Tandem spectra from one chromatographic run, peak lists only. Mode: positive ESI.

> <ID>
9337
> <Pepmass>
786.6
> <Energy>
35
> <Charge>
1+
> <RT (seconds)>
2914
#mass/charge, relative abundance
445.4, 19
503.3, 7
504.3, 95
505.4, 12
522.3, 100
544.4, 44
601.1, 13
626.7, 12
627.3, 21
642.7, 19
644.4, 38
658.1, 23
674.0, 11
687.6, 13
750.4, 19
$$$$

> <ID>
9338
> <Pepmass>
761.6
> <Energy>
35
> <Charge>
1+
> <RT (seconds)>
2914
#mass/charge, relative abundance
237.2, 16
375.2, 18
381.5, 20
399.3, 12
422.0, 21
476.6, 31
477.5, 50
478.3, 36
493.5, 36
496.5, 100
497.2, 74
504.3, 90
505.2, 37
507.0, 16
524.4, 16
577.6, 31
578.6, 42
582.6, 14
616.3, 20
618.6, 18
645.3, 19
663.5, 22
$$$$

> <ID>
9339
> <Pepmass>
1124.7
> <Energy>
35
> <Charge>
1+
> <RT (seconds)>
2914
#mass/charge, relative abundance
994.5, 7
995.6, 9
1038.6, 6
1065.5, 80
1066.5, 100
1067.6, 5
1105.6, 20
1106.6, 25
$$$$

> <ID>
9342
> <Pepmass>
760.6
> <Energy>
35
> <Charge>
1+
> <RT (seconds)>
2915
#mass/charge, relative abundance
313.3, 16
391.0, 15
419.3, 5
450.6, 5
475.8, 7
478.5, 100
496.3, 58
504.4, 94
505.9, 7
522.3, 29
524.5, 21
575.3, 7
577.3, 5
618.5, 13
619.4, 25
741.3, 6
$$$$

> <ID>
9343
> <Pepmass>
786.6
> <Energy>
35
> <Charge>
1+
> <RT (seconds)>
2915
#mass/charge, relative abundance
388.3, 22
434.3, 7
473.1, 6
504.4, 100
506.5, 8
522.2, 44
523.8, 10
603.4, 34
617.7, 7
668.5, 6
672.5, 6
675.5, 8
725.3, 5
726.6, 9
767.8, 18
$$$$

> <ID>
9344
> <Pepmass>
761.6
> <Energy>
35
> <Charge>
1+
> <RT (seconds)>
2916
#mass/charge, relative abundance
327.8, 8
331.5, 20
423.3, 7
471.3, 10
476.4, 44
477.1, 6
477.9, 12
479.5, 61
497.2, 41
501.6, 21
504.4, 100
505.3, 42
524.4, 10
525.4, 36
552.1, 9
578.6, 6
600.4, 8
620.4, 11
670.6, 6
$$$$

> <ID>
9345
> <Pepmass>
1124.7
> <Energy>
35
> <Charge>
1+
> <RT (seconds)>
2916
#mass/charge, relative abundance
995.5, 8
1038.6, 5
1065.6, 44
1066.6, 100
1067.6, 6
1105.6, 10
1106.6, 25
$$$$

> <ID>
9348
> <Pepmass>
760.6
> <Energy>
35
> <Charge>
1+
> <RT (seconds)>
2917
#mass/charge, relative abundance
303.2, 5
323.8, 5
357.3, 5
445.2, 4
476.1, 9
478.2, 17
496.4, 40
500.2, 6
504.3, 100
506.4, 20
519.6, 5
524.1, 17
568.6, 7
577.3, 37
618.5, 20
619.5, 52
642.1, 5
$$$$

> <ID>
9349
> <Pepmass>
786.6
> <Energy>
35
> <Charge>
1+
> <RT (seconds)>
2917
#mass/charge, relative abundance
265.3, 18
310.0, 4
320.4, 13
388.2, 9
440.3, 8
478.7, 18
502.3, 16
504.4, 98
522.3, 100
523.3, 9
541.6, 10
553.6, 6
603.6, 9
616.5, 6
645.6, 20
687.8, 6
740.5, 4
$$$$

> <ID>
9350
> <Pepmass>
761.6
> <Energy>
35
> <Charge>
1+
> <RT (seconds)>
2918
#mass/charge, relative abundance
258.1, 13
327.1, 15
333.6, 15
335.4, 11
352.1, 22
385.5, 28
405.2, 12
419.2, 30
425.4, 11
456.5, 10
476.5, 16
477.7, 65
478.5, 59
496.3, 60
504.6, 77
505.5, 100
507.4, 29
511.6, 15
557.4, 12
577.6, 30
663.7, 10
679.6, 10
$$$$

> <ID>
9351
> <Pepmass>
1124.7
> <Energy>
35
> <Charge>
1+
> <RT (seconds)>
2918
#mass/charge, relative abundance
994.6, 4
995.5, 8
1038.6, 6
1065.5, 48
1066.6, 100
1067.6, 9
1105.6, 11
1106.6, 25
$$$$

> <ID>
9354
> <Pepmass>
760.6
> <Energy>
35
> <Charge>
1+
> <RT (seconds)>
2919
#mass/charge, relative abundance
457.2, 6
476.3, 15
478.5, 35
496.1, 22
504.3, 100
506.1, 6
522.3, 9
577.6, 42
617.9, 20
618.8, 10
619.5, 12
$$$$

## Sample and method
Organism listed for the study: Spinacia oleracea
Instrument: LTQ-FT (Thermo Fisher Scientific)
Run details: treatment: UV cut film; cultivar: Nihon; tissue: leaf
